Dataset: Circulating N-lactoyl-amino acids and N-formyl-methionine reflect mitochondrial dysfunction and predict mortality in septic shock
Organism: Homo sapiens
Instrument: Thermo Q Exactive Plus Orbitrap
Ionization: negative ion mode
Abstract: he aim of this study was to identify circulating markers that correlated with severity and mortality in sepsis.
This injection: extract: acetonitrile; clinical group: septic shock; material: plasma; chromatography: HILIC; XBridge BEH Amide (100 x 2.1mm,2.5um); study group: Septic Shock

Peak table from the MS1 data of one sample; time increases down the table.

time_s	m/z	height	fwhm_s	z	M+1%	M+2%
234	148.991	1.9e5	8	-	-	-
234	130.957	1.8e5	8	-	-	-
234	189.034	1.8e5	4	-	-	-
234	171.832	1.8e5	15	-	-	-
234	272.795	1.7e5	10	-	-	-
234	286.772	1.6e5	9	-	-	-
234	97.030	1.5e5	4	-	-	-
234	293.176	1.4e5	14	-	-	-
234	157.087	1.4e5	21	-	-	-
234	176.961	1.3e5	20	-	-	-
234	175.061	1.2e5	8	-	-	-
234	229.048	1.2e5	11	-	-	-
234	329.153	1.0e5	5	-	-	-
234	226.816	1.0e5	9	-	-	-
234	153.869	9.1e4	9	-	-	-
234	168.858	8.8e4	9	-	-	-
234	330.754	8.3e4	6	-	-	-
234	186.077	8.2e4	10	-	-	-
234	384.718	8.0e4	8	-	-	-
234	203.093	7.4e4	16	-	-	-
234	386.716	7.4e4	8	-	-	-
234	476.183	7.4e4	21	-	-	-
234	172.019	7.2e4	10	-	-	-
234	344.731	7.1e4	8	-	-	-
234	173.057	7.0e4	18	-	-	-
234	166.861	6.9e4	10	-	-	-
234	155.866	6.8e4	9	-	-	-
234	228.813	6.2e4	9	-	-	-
234	288.770	5.9e4	9	-	-	-
234	173.829	5.7e4	13	-	-	-
234	124.040	5.4e4	9	-	-	-
234	402.690	5.4e4	8	-	-	-
234	388.713	4.8e4	6	-	-	-
236	229.145	6.1e5	5	-	-	-
236	201.054	5.9e5	8	-	-	-
236	197.808	4.0e5	13	-	-	-
236	167.837	3.2e5	15	-	-	-
236	325.081	3.0e5	6	-	-	-
236	195.811	2.9e5	11	-	-	-
236	326.760	1.9e5	9	-	-	-
236	199.805	1.8e5	14	-	-	-
236	203.051	1.7e5	9	-	-	-
236	328.757	1.7e5	9	-	-	-
236	233.103	1.6e5	8	-	-	-
236	158.003	1.4e5	16	-	-	-
236	282.778	1.3e5	10	-	-	-
236	324.763	1.1e5	9	-	-	-
236	327.079	1.1e5	5	-	-	-
236	175.001	1.0e5	8	-	-	-
236	399.130	1.0e5	5	-	-	-
236	329.923	9.7e4	19	-	-	-
236	231.087	9.0e4	16	-	-	-
236	224.819	7.8e4	9	-	-	-
236	583.230	7.0e4	5	-	-	-
236	355.104	7.0e4	6	-	-	-
236	125.900	6.7e4	10	-	-	-
236	400.692	5.0e4	5	-	-	-
237	360.066	2.8e5	6	-	-	-
237	97.041	2.4e5	20	-	-	-
237	207.008	2.1e5	5	-	-	-
237	184.062	1.4e5	8	-	-	-
237	180.000	1.4e5	6	-	-	-
237	321.148	1.1e5	4	-	-	-
237	368.118	1.1e5	5	-	-	-
237	342.734	7.6e4	9	-	-	-
237	214.837	6.9e4	9	-	-	-
237	285.171	6.6e4	6	-	-	-
237	181.124	5.7e4	6	-	-	-
237	444.674	5.1e4	5	-	-	-
237	242.985	4.9e4	13	-	-	-
237	192.023	4.4e4	6	-	-	-
237	132.020	4.3e4	16	-	-	-
238	99.046	6.7e5	5	-	-	-
238	91.030	2.4e5	13	-	-	-
238	124.002	2.3e5	16	-	-	-
238	98.949	1.2e5	9	-	-	-
238	172.098	1.1e5	5	-	-	-
238	279.099	9.9e4	5	-	-	-
238	236.057	9.6e4	6	-	-	-
238	401.146	8.9e4	16	-	-	-
238	140.913	7.1e4	10	-	-	-
238	116.072	4.7e4	8	-	-	-
238	148.041	3.7e4	9	-	-	-
238	135.971	3.5e4	11	-	-	-
240	131.071	3.0e5	6	-	-	-
240	84.951	2.1e5	19	-	-	-
240	121.944	9.5e4	10	-	-	-
240	232.976	8.4e4	6	-	-	-
240	106.041	6.7e4	16	-	-	-
240	132.921	6.7e4	6	-	-	-
240	84.029	4.0e4	9	-	-	-
240	127.897	3.3e4	5	-	-	-
241	443.156	2.3e5	7	1	23	-
241	119.017	1.4e5	16	-	-	-
241	167.997	9.6e4	5	-	-	-
241	74.962	8.8e4	8	-	-	-
241	482.078	6.8e4	5	-	-	-
241	534.344	6.1e4	5	-	-	-
241	465.138	4.5e4	5	-	-	-
241	214.884	3.9e4	5	-	-	-
